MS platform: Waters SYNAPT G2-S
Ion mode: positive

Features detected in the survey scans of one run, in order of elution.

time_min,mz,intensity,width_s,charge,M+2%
1.21,1056.254,9.3e2,6,-,-
1.22,284.321,8.8e2,30,-,-
1.31,1129.262,9.9e2,15,1,-
1.31,1097.264,8.9e2,2,-,-
1.33,948.248,8.7e2,1,-,-
1.33,1097.270,9.4e2,2,-,-
1.35,873.225,1.8e3,14,-,-
1.35,909.210,1.0e3,4,-,-
1.36,1097.271,1.1e3,2,-,-
1.36,980.231,2.0e3,48,-,-
1.36,612.155,1.6e3,70,-,-
1.37,947.240,1.4e3,18,-,-
1.38,1054.247,1.7e3,28,-,-
1.50,1056.246,1.3e3,22,1,-
1.52,334.326,9.9e2,2,-,-
1.52,1024.253,1.1e3,10,1,-
1.52,1055.247,1.6e3,55,-,-
1.54,1130.262,1.1e3,24,-,-
1.61,1022.256,1.3e3,24,-,-
1.61,1055.239,1.0e3,2,-,-
1.64,874.232,9.0e2,4,-,-
1.65,980.232,1.9e3,29,-,-
1.65,761.184,1.5e3,41,-,-
1.67,1055.247,1.5e3,12,-,-
1.67,909.215,1.0e3,12,-,-
1.67,799.209,1.0e3,13,-,-
1.68,160.048,1.1e3,6,-,-
1.73,1129.263,9.8e2,17,-,-
1.81,486.483,1.1e3,9,-,-
1.81,949.251,1.0e3,3,-,-
1.82,947.241,1.7e3,11,-,-
1.82,1054.250,1.2e3,2,-,-
1.84,1021.256,1.4e3,18,-,-
1.84,1023.257,1.2e3,17,-,-
1.84,1057.246,1.0e3,19,-,-
1.85,982.230,1.5e3,46,1,-
1.85,1097.270,1.1e3,8,-,-
1.86,1055.252,1.2e3,10,-,-
1.86,947.243,1.6e3,7,-,-
1.87,760.185,3.2e3,43,-,-
1.87,1096.271,1.0e3,41,-,-
1.87,1022.257,1.4e3,11,-,-
1.87,1129.269,9.1e2,10,-,-
1.90,573.441,2.1e3,6,-,-
1.90,537.371,1.5e3,6,1,-
1.90,738.488,9.6e2,6,-,-
1.95,515.391,3.3e4,6,1,6
1.95,663.423,7.8e3,6,1,8
1.95,532.417,5.1e3,6,1,-
1.95,721.474,4.0e3,6,1,-
1.95,553.345,3.7e3,6,1,15
1.95,531.386,3.4e3,6,1,-
1.95,329.203,3.2e3,6,1,-
1.95,680.450,1.5e3,6,1,-
1.95,801.516,1.1e3,6,-,-
2.03,1128.266,9.7e2,5,-,-
2.03,334.326,9.2e2,3,-,-
2.06,875.225,1.1e3,6,-,-
2.11,119.084,1.0e3,5,-,-
2.11,473.245,4.0e3,6,1,5
2.11,415.195,3.0e3,3,1,-
2.11,516.273,9.4e2,3,1,-
2.14,486.482,8.8e2,14,-,-
2.21,611.163,1.1e3,4,-,-
2.23,238.115,1.1e3,3,1,-
2.25,537.142,9.8e2,7,-,-
2.27,761.184,1.3e3,19,-,-
2.27,486.484,1.3e3,1,-,-
2.27,949.248,9.8e2,2,-,-
2.28,875.224,1.2e3,26,-,-
2.28,78.984,1.2e3,5,-,-
2.31,983.229,9.3e2,12,1,-
2.34,1055.241,9.7e2,4,-,-
2.36,983.234,8.7e2,2,-,-
2.43,799.210,1.1e3,9,-,-
2.45,834.199,2.1e3,26,-,-
2.45,160.045,1.6e3,10,-,-
2.46,760.188,2.1e3,2,-,-
2.48,537.142,1.0e3,7,-,-
2.48,949.239,1.8e3,12,-,-
2.48,835.199,1.4e3,17,-,-
2.48,761.184,1.3e3,9,-,-
2.48,304.273,8.7e2,3,-,-
2.49,908.214,1.5e3,24,1,-
2.49,1054.245,1.1e3,10,1,-
2.50,1021.255,1.3e3,7,-,-
2.50,909.213,1.2e3,9,1,-
2.51,874.225,1.6e3,19,-,-
2.54,980.235,1.8e3,3,-,-
2.54,160.045,1.6e3,11,-,-
2.54,948.240,1.7e3,12,-,-
2.54,947.241,1.6e3,5,-,-
2.54,1097.268,8.7e2,12,-,-
2.55,612.158,1.3e3,4,1,11
2.55,687.169,1.3e3,26,-,-
2.56,361.355,9.7e2,5,-,-
2.56,983.232,8.9e2,7,-,-
2.57,240.225,1.8e3,2,1,-
2.60,759.188,1.4e3,3,-,-
2.61,78.984,9.9e2,12,-,-
2.66,191.068,1.0e3,22,-,-
2.69,1097.273,1.0e3,4,-,-
2.69,833.209,1.0e3,2,-,-
2.69,1095.268,1.1e3,3,-,-
2.72,908.220,8.8e2,5,1,-
2.73,1097.268,1.2e3,13,-,-
2.73,1129.260,1.5e3,5,-,-
2.74,1169.286,9.7e2,6,-,-
2.80,1129.262,1.5e3,11,1,-
2.82,1095.271,1.3e3,16,-,-
2.82,1057.243,1.0e3,12,-,-
2.82,1131.260,9.8e2,12,-,-
2.82,1171.285,1.2e3,11,1,44
2.82,1128.258,1.2e3,7,-,-
2.82,1098.270,9.1e2,13,-,-
2.83,947.247,1.0e3,2,-,-
2.87,1130.260,1.5e3,10,-,-
2.88,1170.286,1.2e3,10,-,-
2.89,1096.271,1.2e3,16,1,-
2.89,305.293,1.4e3,14,1,-
2.89,761.188,1.2e3,7,-,-
2.94,908.214,1.7e3,19,-,-
2.95,1054.246,1.6e3,15,-,-
2.95,1128.261,1.0e3,9,-,-
2.96,1057.245,8.8e2,9,-,-
2.99,833.201,2.5e3,14,-,-
2.99,236.056,1.6e3,28,-,-
2.99,261.053,1.1e3,20,-,-
2.99,909.215,1.1e3,32,-,-
2.99,947.240,1.8e3,21,-,-
3.00,687.170,1.4e3,18,1,-
3.01,612.154,1.4e3,22,1,-
3.02,135.008,1.7e3,19,-,-
3.04,1130.261,1.3e3,14,-,-
3.06,835.199,1.3e3,19,1,-
3.06,1097.278,1.1e3,4,-,-
3.16,799.211,9.6e2,13,1,-
3.16,1096.269,1.1e3,5,-,-
3.16,875.233,1.0e3,3,-,-
3.16,1096.275,1.1e3,2,-,-
3.17,908.214,1.9e3,31,-,-
3.18,833.202,2.4e3,33,-,-
3.18,761.184,1.6e3,14,-,-
3.19,1056.245,1.5e3,6,-,-
3.21,1128.261,8.8e2,12,-,-
3.23,1021.255,1.5e3,14,-,-
3.23,135.009,1.4e3,2,-,-
3.23,1054.254,9.1e2,4,-,-
3.25,834.200,2.0e3,38,-,-
3.25,761.185,1.3e3,4,-,-
3.28,135.008,1.9e3,13,-,-
3.35,536.142,1.6e3,44,-,-
3.35,131.013,1.6e3,2,-,-
3.35,486.483,1.4e3,6,-,-
3.35,981.237,1.3e3,2,-,-
3.35,875.230,1.1e3,4,-,-
3.35,1171.284,1.1e3,2,-,-
3.35,1057.243,1.0e3,1,-,-
3.36,1023.259,1.3e3,5,1,-
3.38,684.171,5.3e3,173,1,-
3.40,131.013,1.4e3,4,-,-
3.40,1024.253,1.0e3,9,-,-
3.42,875.223,1.3e3,22,1,-
3.42,514.512,1.7e3,145,-,-
3.42,1022.256,1.5e3,29,-,-
3.42,611.157,2.3e3,92,-,-
3.42,1130.259,1.0e3,14,1,-
3.43,251.027,5.0e3,128,1,-
3.43,1097.270,1.2e3,17,-,-
3.43,873.225,2.1e3,15,-,-
3.43,947.240,1.8e3,30,-,-
3.46,800.210,9.5e2,22,-,-
3.48,874.226,1.9e3,17,1,-
3.48,1096.272,1.2e3,18,-,-
3.49,949.239,1.8e3,46,-,-
3.49,1021.256,1.6e3,25,1,-
3.49,799.211,1.2e3,7,-,-
3.49,235.054,1.5e4,155,-,-
3.49,610.157,3.7e3,143,-,-
3.49,537.142,1.0e3,19,-,-
3.49,1170.289,9.8e2,4,-,-
3.50,1095.271,1.2e3,16,-,-
3.52,1023.254,1.4e3,17,-,-
3.52,835.201,1.1e3,16,-,-
3.52,950.240,1.1e3,11,-,-
3.53,1024.255,8.8e2,10,-,-
3.59,1129.262,1.2e3,13,-,-
3.60,214.247,9.0e2,14,-,-
3.65,949.238,1.4e3,12,-,-
3.66,949.245,1.2e3,5,-,-
3.69,1023.255,1.4e3,14,1,-
3.69,875.213,9.4e2,3,-,-
3.70,1095.272,1.3e3,2,-,-
3.70,874.232,1.2e3,3,-,-
3.71,948.241,1.7e3,23,-,-
3.76,686.170,2.7e3,73,-,-
3.76,78.985,1.1e3,53,-,-
3.79,611.159,2.2e3,8,-,-
3.82,1128.259,1.1e3,6,-,-
3.86,760.185,3.0e3,127,-,-
